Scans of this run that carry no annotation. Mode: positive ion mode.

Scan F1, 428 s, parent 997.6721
685.434,100;
686.436,49;
335.218,27;
687.440,17;
664.452,5;
336.222,4;
688.457,4;
337.100,3

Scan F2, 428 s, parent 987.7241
325.267,100;
685.436,66;
326.274,36;
686.435,27;
323.172,18;
692.476,11;
309.978,11;
618.713,11;
833.282,11;
327.286,10;
212.046,10;
295.049,10;
688.462,10;
266.136,10;
321.157,10;
327.206,10;
941.898,10;
209.140,9;
300.361,9;
329.078,9;
684.257,9;
308.980,9;
368.924,9;
237.020,8;
323.204,8;
687.489,8;
640.225,8;
172.134,8

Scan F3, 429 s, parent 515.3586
305.119,100;
151.040,97;
202.122,76;
149.056,71;
167.067,71;
320.819,69;
377.217,69;
277.184,65;
378.842,65;
401.109,63;
143.009,61;
184.878,60;
424.767,58;
435.259,56;
121.101,55;
229.207,55;
400.225,55;
464.425,55;
114.051,50;
418.193,50;
512.354,50;
513.467,48;
234.992,47;
268.114,45;
309.981,44;
416.286,44;
513.422,40;
296.092,39

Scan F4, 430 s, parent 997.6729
685.433,100;
686.436,37;
687.445,23;
331.226,14;
338.234,13;
335.217,13;
607.384,11;
687.260,11;
551.330,11;
420.313,10;
664.454,10;
207.107,10;
253.795,10;
332.224,10;
663.485,10;
132.983,9;
439.217,9;
57.891,9;
125.011,9;
184.888,9;
589.917,9;
133.976,9;
334.163,9;
333.167,9;
608.420,9;
227.124,8;
335.183,8;
655.561,8

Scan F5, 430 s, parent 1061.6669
399.211,100;
400.212,23;
401.213,17;
685.443,6;
402.214,5;
401.256,5;
173.107,3;
440.177,3;
75.903,3;
304.894,3;
284.089,3;
370.770,3;
399.294,3;
134.881,3;
386.235,3

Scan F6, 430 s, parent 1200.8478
537.391,100;
538.399,38;
685.431,33;
539.399,25;
686.444,16;
533.389,7;
184.903,7;
711.121,6;
471.780,6;
129.993,6;
589.463,6;
228.046,6;
684.779,6;
935.430,6;
553.361,6;
687.505,6;
229.271,6;
540.268,6;
277.178,5;
537.982,5;
538.051,5;
540.329,5;
575.356,5;
362.826,5;
380.782,5;
543.243,5;
797.503,5;
331.219,5

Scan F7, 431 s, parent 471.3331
471.327,100;
422.339,31;
139.149,29;
267.183,27;
81.049,27;
275.164,24;
422.311,24;
157.098,22;
189.165,22;
357.177,22;
411.133,20;
429.206,20;
198.133,19;
250.234,19;
291.895,19;
191.105,19;
469.294,19;
345.138,18;
427.328,18;
183.013,17;
419.440,17;
339.192,16;
401.250,10;
224.740,6;
469.397,6;
431.841,5

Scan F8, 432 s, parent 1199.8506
537.393,100;
538.396,35;
685.433,30;
686.437,28;
687.430,18;
539.405,16;
289.205,11;
864.487,8;
365.865,8;
535.356,8;
561.118,7;
748.335,7;
146.906,7;
539.331,7;
315.229,7;
235.066,7;
263.771,7;
401.238,7;
184.886,7;
537.301,7;
535.320,7;
755.358,7;
415.236,6;
534.240,6;
239.201,6;
482.073,6;
511.243,6;
537.489,6

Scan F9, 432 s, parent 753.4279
685.434,100;
686.441,73;
693.339,20;
403.194,19;
528.304,18;
710.378,18;
750.525,18;
347.219,18;
655.556,18;
687.434,18;
434.288,17;
664.448,17;
709.389,17;
583.876,17;
702.523,17;
321.194,16;
678.450,16;
551.336,16;
704.501,16;
287.140,15;
495.803,15;
495.263,15;
629.040,15;
695.382,15;
685.530,14;
750.301,14;
410.194,14;
439.188,14

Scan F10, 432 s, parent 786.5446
122.096,100;
123.092,29;
685.438,21;
495.270,20;
124.085,19;
125.089,13;
492.287,9;
106.066,9;
552.335,9;
663.458,9;
127.089,9;
783.341,9;
105.054,9;
551.331,9;
107.068,8;
439.188,8;
706.971,8;
783.642,8;
440.202,8;
565.427,8;
608.406,8;
551.286,8;
608.356,8;
433.289,8;
466.800,8;
557.146,8;
643.372,8;
478.266,7

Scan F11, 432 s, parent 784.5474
122.096,100;
439.189,32;
495.264,21;
124.087,19;
685.438,18;
456.770,11;
121.943,11;
161.023,10;
747.401,10;
325.236,10;
123.094,10;
524.185,9;
688.449,9;
780.507,9;
380.999,8;
552.331,8;
719.520,8;
583.418,8;
632.433,8;
124.106,8;
175.132,8;
445.298,8;
107.070,8;
367.119,8;
361.277,7;
551.326,7;
765.416,7;
613.339,7

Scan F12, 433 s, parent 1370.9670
663.451,100;
607.390,95;
551.327,81;
496.265,60;
708.508,51;
608.388,50;
664.458,44;
495.266,43;
687.421,27;
609.376,24;
552.337,22;
709.504,21;
702.409,20;
685.426,18;
552.385,16;
755.500,16;
439.216,15;
993.224,15;
663.836,15;
522.641,15;
607.536,14;
665.453,14;
449.141,13;
549.384,13;
310.823,13;
300.996,13;
307.987,13;
341.030,13

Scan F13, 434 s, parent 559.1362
559.138,100;
435.010,86;
208.028,74;
227.040,74;
209.022,71;
282.070,71;
314.067,70;
392.222,70;
557.315,68;
431.286,67;
479.332,67;
133.098,65;
503.317,65;
512.075,65;
415.345,64;
129.026,62;
145.085,62;
556.361,62;
348.117,61;
455.346,61;
417.270,58;
512.818,58;
521.272,58;
521.445,58;
557.409,58;
434.794,56;
550.266,56;
284.996,55

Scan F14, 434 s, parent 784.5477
122.097,100;
124.085,29;
685.432,25;
439.199,21;
551.321,18;
123.094,17;
607.366,16;
665.448,14;
686.407,14;
107.077,13;
615.347,12;
352.090,11;
193.133,11;
173.118,11;
552.334,11;
89.012,10;
495.260,10;
607.404,10;
109.077,10;
155.964,10;
257.167,10;
496.273,10;
119.062,10;
132.988,9;
307.219,9;
339.723,9;
747.408,9;
117.096,9

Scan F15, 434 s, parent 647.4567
647.464,100;
535.326,21;
176.076,18;
562.399,17;
536.327,16;
285.806,15;
561.375,15;
240.946,15;
461.252,15;
624.644,14;
184.894,13;
644.584,13;
138.008,12;
399.250,12;
586.369,12;
336.809,11;
469.280,11;
639.686,11;
430.216,11;
515.138,11;
527.814,11;
538.401,11;
591.412,11;
397.268,10;
565.430,10;
621.851,10;
194.058,10;
537.298,10

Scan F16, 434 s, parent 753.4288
685.436,100;
686.432,37;
94.064,35;
750.509,32;
709.382,31;
751.508,30;
711.397,29;
117.098,28;
687.442,25;
695.337,24;
530.336,23;
711.720,23;
647.460,22;
383.150,21;
387.229,21;
241.097,20;
243.060,20;
645.625,20;
720.423,20;
691.918,19;
692.880,19;
350.225,19;
296.109,18;
629.409,18;
686.211,18;
431.778,17;
471.149,17;
476.278,16

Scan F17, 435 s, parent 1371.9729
663.450,100;
608.390,36;
551.329,36;
607.388,36;
664.452,34;
495.261,23;
709.524,22;
708.506,21;
552.328,18;
496.271,11;
665.465,11;
710.519,11;
537.404,10;
439.186,9;
381.706,9;
547.095,8;
406.200,8;
306.888,8;
663.252,7;
553.330,7;
609.390,7;
327.077,6;
665.971,6;
677.687,6;
289.144,6;
438.454,6;
495.059,6;
383.143,6

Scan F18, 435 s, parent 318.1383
141.022,100;
142.032,45;
161.095,40;
133.102,39;
114.007,31;
93.085,29;
113.128,25;
119.083,23;
145.092,21;
87.969,20;
138.094,20;
162.101,20;
126.008,20;
178.123,20;
107.058,19;
115.012,19;
116.006,18;
106.049,18;
144.025,18;
161.043,18;
139.095,17;
148.114,17;
304.126,17;
161.137,16;
143.018,14;
316.311,14;
143.088,13;
142.993,11

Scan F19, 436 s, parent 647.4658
647.469,100;
535.320,21;
626.715,19;
376.900,18;
242.973,17;
385.175,17;
562.169,17;
285.133,16;
539.316,16;
626.391,16;
606.394,14;
261.124,14;
344.210,14;
431.290,14;
571.457,14;
645.615,14;
184.889,13;
301.221,13;
600.536,13;
627.692,13;
561.398,13;
591.392,13;
133.102,12;
423.161,12;
505.140,12;
194.119,12;
479.258,12;
561.165,11

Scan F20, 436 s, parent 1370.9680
663.450,100;
664.458,22;
551.323,21;
607.391,21;
708.506,18;
608.404,18;
495.263,17;
665.463,15;
552.334,12;
495.256,11;
709.508,10;
707.521,6;
685.429,6;
710.511,6;
449.340,6;
556.634,5;
391.297,5;
592.491,5;
1140.829,5;
666.434,5;
435.857,5;
306.202,5;
658.841,5;
778.001,5;
609.380,5;
703.412,5;
495.125,4;
377.859,4

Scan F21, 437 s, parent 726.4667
685.435,100;
686.436,44;
687.440,11;
688.445,3

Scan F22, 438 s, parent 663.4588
495.266,100;
439.203,85;
383.141,50;
551.328,48;
496.268,36;
327.077,32;
552.330,25;
440.204,23;
607.387,18;
384.143,11;
497.273,11;
608.389,9;
661.445,7;
553.333,7;
251.048,7;
307.107,6;
328.080,5;
441.209,5;
147.114,4;
363.170,3

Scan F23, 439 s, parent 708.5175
551.327,100;
439.206,93;
495.263,83;
607.392,60;
496.267,52;
552.329,44;
440.206,33;
608.393,31;
705.475,27;
663.452,19;
441.205,18;
328.079,17;
664.460,17;
383.135,16;
384.155,15;
327.074,15;
669.449,15;
427.739,13;
552.210,12;
400.214,11;
94.104,11;
497.282,11;
705.422,11;
706.476,11;
366.250,10;
252.056,10;
609.401,10;
706.532,10

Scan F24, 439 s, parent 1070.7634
685.435,100;
686.439,40;
250.176,27;
221.172,23;
406.283,21;
266.168,18;
222.176,10;
687.446,10;
94.040,8;
109.875,8;
178.124,8;
403.325,8;
409.203,8;
152.069,7;
137.084,7;
495.241,7;
122.053,7;
184.889,7;
192.136,7;
203.066,7;
407.320,7;
413.243,7;
228.214,6;
236.156,6;
279.216,6;
437.176,6;
206.152,6;
607.370,6

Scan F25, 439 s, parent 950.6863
288.232,100;
289.233,30;
685.442,29;
686.433,12;
290.243,8;
285.201,7;
287.180,7;
608.378,7;
289.046,6;
287.132,6;
284.210,6;
289.147,6;
285.132,6;
288.177,5;
496.278,5;
289.974,5;
283.104,5;
293.165,5;
334.210,5;
439.209,5;
92.880,5;
53.918,5;
290.149,5;
118.011,5;
663.442,5;
947.724,5;
115.931,5;
151.930,5

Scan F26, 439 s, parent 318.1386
141.020,100;
143.021,64;
146.067,40;
142.024,35;
114.011,34;
131.085,22;
178.121,21;
105.065,20;
90.091,20;
161.092,19;
113.981,18;
121.066,17;
212.101,17;
191.078,16;
260.054,16;
133.103,16;
134.094,16;
142.971,16;
300.127,16;
143.000,15;
128.004,15;
191.868,14;
262.125,14;
116.006,14;
199.095,13;
295.196,12;
237.158,12;
316.293,11

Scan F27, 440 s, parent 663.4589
439.204,100;
383.141,84;
495.266,82;
551.330,39;
327.078,38;
440.207,33;
496.269,27;
384.146,21;
552.331,14;
607.389,10;
251.047,10;
307.109,7;
328.082,6;
441.207,5;
497.270,5;
608.393,5;
147.117,4;
363.173,3

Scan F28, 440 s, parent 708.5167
495.264,100;
439.203,79;
607.391,61;
551.323,52;
496.267,40;
552.323,35;
383.143,31;
608.392,24;
440.209,22;
663.461,19;
664.457,16;
327.077,13;
384.139,13;
553.347,13;
688.440,12;
609.406,12;
495.361,11;
705.422,11;
687.477,11;
349.172,10;
307.111,10;
459.203,10;
535.322,9;
421.427,9;
238.269,9;
385.156,9;
549.543,9;
667.735,9

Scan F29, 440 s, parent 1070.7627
685.437,100;
686.440,37;
250.178,35;
221.181,28;
358.301,24;
266.171,21;
687.436,20;
411.312,20;
405.337,20;
688.441,15;
405.201,14;
410.319,13;
264.205,12;
647.423,12;
178.135,12;
406.292,11;
301.211,11;
411.244,11;
689.422,11;
406.233,10;
151.086,10;
407.206,10;
246.083,9;
236.157,9;
685.925,9;
505.405,9;
206.149,8;
407.176,8

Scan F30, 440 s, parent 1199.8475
537.394,100;
685.436,45;
538.394,40;
686.428,25;
539.392,10;
540.400,6;
687.414,6;
533.408,5;
535.356,5;
607.388,5;
535.317,4;
508.582,4;
520.269,4;
630.418,4;
175.942,4;
323.098,4;
535.244,4;
685.055,4;
338.884,4;
348.303,4;
503.992,4;
536.395,4;
677.470,4;
541.450,3;
442.184,3;
483.243,3;
542.873,3;
412.171,3

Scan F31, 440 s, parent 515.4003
257.248,100;
239.237,87;
262.780,72;
305.182,71;
258.245,70;
238.164,67;
119.086,65;
191.034,62;
121.105,60;
316.226,58;
173.128,56;
301.225,53;
442.247,52;
217.049,51;
443.688,51;
109.098,49;
344.188,49;
315.307,47;
143.021,46;
190.119,46;
237.231,46;
313.207,46;
426.850,46;
513.401,46;
513.477,46;
284.214,43;
83.876,42;
95.088,42

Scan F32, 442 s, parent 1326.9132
663.451,100;
551.328,95;
607.390,76;
495.266,75;
664.457,49;
608.393,40;
496.264,30;
552.329,30;
665.454,17;
439.199,15;
440.205,9;
553.334,7;
609.394,7;
497.272,7;
666.465,7;
441.219,6;
510.010,5;
685.431,5;
664.293,5;
130.987,5;
388.789,5;
269.864,5;
266.848,5;
307.098,5;
663.305,5;
621.589,5;
647.326,5;
496.206,5

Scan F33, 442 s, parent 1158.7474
496.294,100;
685.433,63;
686.434,31;
497.297,24;
687.431,8;
498.300,6;
688.425,4

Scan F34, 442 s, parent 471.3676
471.365,100;
306.124,79;
250.061,56;
362.188,44;
418.252,17;
231.770,13;
361.746,12;
95.089,11;
290.095,11;
321.332,10;
128.956,10;
121.970,10;
174.043,10;
307.133,10;
46.028,9;
468.336,9;
156.021,9;
156.040,9;
222.914,9;
313.175,9;
317.161,9;
155.041,8;
300.254,8;
153.048,8;
419.258,8;
289.760,8;
252.810,7;
328.980,7

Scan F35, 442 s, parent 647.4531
647.450,100;
447.010,26;
313.066,25;
254.992,23;
231.097,22;
523.310,22;
550.373,22;
105.041,21;
158.102,21;
240.945,21;
321.846,21;
461.261,20;
292.126,20;
310.318,19;
178.116,19;
645.393,19;
159.100,18;
249.133,18;
329.190,18;
582.314,18;
423.194,17;
644.478,17;
355.167,16;
229.904,15;
600.376,15;
294.123,15;
561.377,15;
462.240,14

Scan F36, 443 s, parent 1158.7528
496.294,100;
685.438,94;
686.442,62;
497.296,58;
687.450,29;
551.326,18;
493.404,16;
499.377,15;
496.428,14;
495.261,12;
498.294,12;
437.354,11;
604.704,11;
211.166,11;
307.101,11;
364.872,11;
497.351,11;
427.726,11;
512.778,11;
495.289,10;
499.297,10;
335.182,10;
362.185,10;
478.500,10;
500.347,10;
334.818,10;
472.065,10;
497.431,10

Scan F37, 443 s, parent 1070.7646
685.434,100;
686.437,57;
250.175,20;
221.174,18;
687.438,17;
266.174,10;
412.318,7;
222.176,6;
164.097,6;
251.189,6;
362.298,6;
608.395,6;
688.431,5;
162.882,5;
236.158,5;
90.979,5;
570.648,5;
122.067,5;
561.415,5;
136.072,5;
152.059,5;
180.106,4;
409.239,4;
220.171,4;
539.492,4;
683.388,4;
192.130,4;
411.218,4

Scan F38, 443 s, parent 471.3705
471.374,100;
250.058,57;
306.010,53;
147.108,49;
375.194,45;
184.891,43;
251.063,43;
423.390,43;
137.014,40;
398.237,40;
419.276,39;
468.340,39;
215.179,37;
285.113,37;
452.416,37;
149.170,36;
384.059,35;
306.124,34;
323.208,34;
173.131,33;
454.705,32;
362.179,31;
306.153,30;
405.230,26;
451.274,24;
284.791,17;
174.225,11;
416.408,11

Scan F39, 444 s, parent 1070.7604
685.430,100;
686.436,79;
250.180,35;
686.492,26;
236.162,22;
221.170,19;
405.241,12;
405.321,12;
410.276,12;
239.135,12;
255.939,12;
251.183,12;
222.191,11;
408.075,11;
252.879,11;
409.321,11;
248.254,11;
407.139,11;
687.444,11;
107.029,11;
206.154,11;
296.880,11;
413.309,10;
685.230,10;
180.095,10;
404.288,10;
406.330,10;
837.561,10

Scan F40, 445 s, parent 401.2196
278.091,100;
149.024,55;
119.079,48;
271.106,47;
338.085,45;
211.148,42;
329.059,41;
224.008,41;
137.130,40;
355.361,40;
264.027,39;
269.762,38;
275.051,38;
297.113,38;
112.028,37;
145.976,37;
157.927,37;
348.149,37;
128.983,36;
245.044,36;
262.024,36;
265.043,36;
161.139,36;
191.147,36;
237.013,36;
354.184,36;
263.047,34;
324.651,34

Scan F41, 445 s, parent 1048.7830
383.309,100;
685.432,37;
383.220,37;
384.316,29;
686.434,25;
385.315,19;
495.255,19;
607.391,19;
687.421,19;
385.223,14;
384.221,12;
496.242,11;
608.396,9;
386.230,9;
664.436,9;
449.900,9;
691.962,8;
383.045,7;
552.372,7;
298.367,7;
609.394,7;
497.276,7;
386.351,7;
322.789,7;
475.378,7;
664.469,7;
384.874,6;
504.848,6

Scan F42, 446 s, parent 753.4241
685.434,100;
686.433,50;
94.068,29;
95.066,26;
709.366,24;
722.397,19;
495.254,19;
441.112,17;
586.533,17;
711.370,16;
710.388,16;
94.090,14;
663.462,14;
693.304,14;
664.328,13;
263.086,13;
641.444,13;
670.184,13;
692.906,13;
750.562,12;
551.325,12;
691.387,12;
709.465,12;
592.384,12;
687.433,12;
699.954,12;
695.347,12;
347.118,11

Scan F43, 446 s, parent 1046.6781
685.435,100;
495.265,62;
686.438,61;
383.222,56;
383.311,54;
385.211,29;
386.367,25;
551.328,24;
692.940,24;
691.413,24;
608.379,23;
385.310,22;
664.462,22;
663.414,21;
691.904,21;
663.443,21;
337.226,21;
829.598,20;
388.255,20;
699.923,20;
691.675,19;
693.925,19;
338.349,19;
233.916,18;
693.387,18;
607.416,17;
382.356,17;
692.903,17

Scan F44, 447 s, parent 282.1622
226.097,100;
183.068,81;
106.051,64;
282.163,53;
154.066,48;
120.057,37;
266.131,35;
194.091,31;
252.115,31;
142.099,28;
145.909,28;
173.812,28;
223.102,28;
130.073,28;
161.076,28;
181.075,28;
135.119,27;
65.888,27;
171.114,27;
155.075,26;
222.130,26;
238.023,26;
242.010,26;
117.066,25;
151.094,25;
159.089,25;
123.079,24;
146.072,24

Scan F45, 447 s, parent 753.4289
685.434,100;
686.437,38;
709.381,34;
94.064,32;
710.387,25;
711.384,21;
750.469,18;
750.543,15;
647.399,13;
751.011,13;
383.156,12;
439.196,12;
489.151,12;
654.302,12;
317.122,12;
684.554,12;
147.116,12;
141.052,12;
363.185,11;
401.337,11;
636.388,11;
650.256,11;
712.391,11;
609.422,11;
742.931,11;
650.464,11;
688.444,11;
691.427,11

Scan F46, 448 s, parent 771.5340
108.080,100;
685.430,39;
439.197,29;
109.083,29;
607.389,24;
686.423,24;
495.265,22;
437.263,21;
503.321,16;
552.701,14;
591.392,14;
374.227,14;
441.263,14;
282.896,13;
730.415,13;
766.475,13;
767.535,13;
687.437,12;
76.111,12;
686.466,11;
699.491,11;
192.925,11;
271.150,11;
768.543,11;
383.115,10;
533.287,10;
597.901,10;
287.926,10

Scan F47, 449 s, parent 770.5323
108.080,100;
109.074,61;
727.365,30;
767.477,29;
685.433,26;
768.029,26;
686.426,23;
726.361,22;
711.336,21;
86.103,19;
97.952,19;
439.179,19;
607.369,19;
397.859,18;
646.272,18;
387.236,18;
687.422,17;
229.008,17;
628.355,17;
712.346,17;
620.403,17;
752.373,17;
175.119,16;
687.515,16;
108.973,16;
709.322,16;
728.410,16;
547.505,15

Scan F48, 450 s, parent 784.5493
122.096,100;
495.256,26;
124.088,22;
123.095,22;
607.392,16;
439.193,11;
439.218,10;
551.323,9;
664.452,8;
73.057,7;
399.226,7;
116.083,6;
61.956,6;
383.189,6;
663.462,6;
675.471,6;
685.413,6;
687.415,6;
58.085,5;
119.934,5;
390.966,5;
224.978,5;
495.435,5;
686.425,5;
112.921,5;
185.881,5;
267.788,5;
383.329,5

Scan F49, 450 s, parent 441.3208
352.672,100;
441.315,92;
353.176,56;
262.052,52;
278.074,42;
347.181,39;
222.985,38;
249.083,38;
222.899,37;
297.090,37;
414.222,37;
251.126,34;
182.026,33;
186.842,33;
317.044,33;
342.011,33;
135.073,32;
191.142,32;
264.043,32;
345.181,32;
210.056,31;
224.018,31;
353.671,31;
233.047,30;
427.298,30;
253.804,30;
304.029,30;
404.062,30

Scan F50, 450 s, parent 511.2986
511.303,100;
275.115,50;
256.274,38;
492.467,31;
143.016,30;
163.918,30;
139.104,29;
193.033,27;
334.814,27;
289.827,25;
393.220,22;
508.339,22;
509.214,21;
291.793,20;
509.358,19;
409.794,19;
173.136,18;
315.062,18;
509.389,17;
128.956,17;
276.118,17;
508.482,17;
331.367,16;
415.243,13;
470.324,10;
307.240,8;
162.997,7;
466.365,7

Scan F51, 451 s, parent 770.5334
108.082,100;
685.436,43;
726.367,42;
686.431,41;
725.369,33;
439.204,28;
687.465,28;
106.063,27;
767.979,27;
670.411,26;
441.271,26;
727.344,25;
766.538,25;
308.305,25;
733.548,24;
759.997,24;
544.352,24;
607.407,24;
687.509,21;
269.870,21;
612.289,21;
112.110,20;
358.061,20;
360.339,20;
725.324,20;
231.021,20;
346.210,20;
498.297,19

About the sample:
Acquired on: maXis
Study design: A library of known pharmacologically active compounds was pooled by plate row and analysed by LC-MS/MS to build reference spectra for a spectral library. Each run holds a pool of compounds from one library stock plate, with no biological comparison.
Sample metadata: extract: methanol; run type: standard; dose: 10 µM
Title: NIH Pharmacologically Active Library
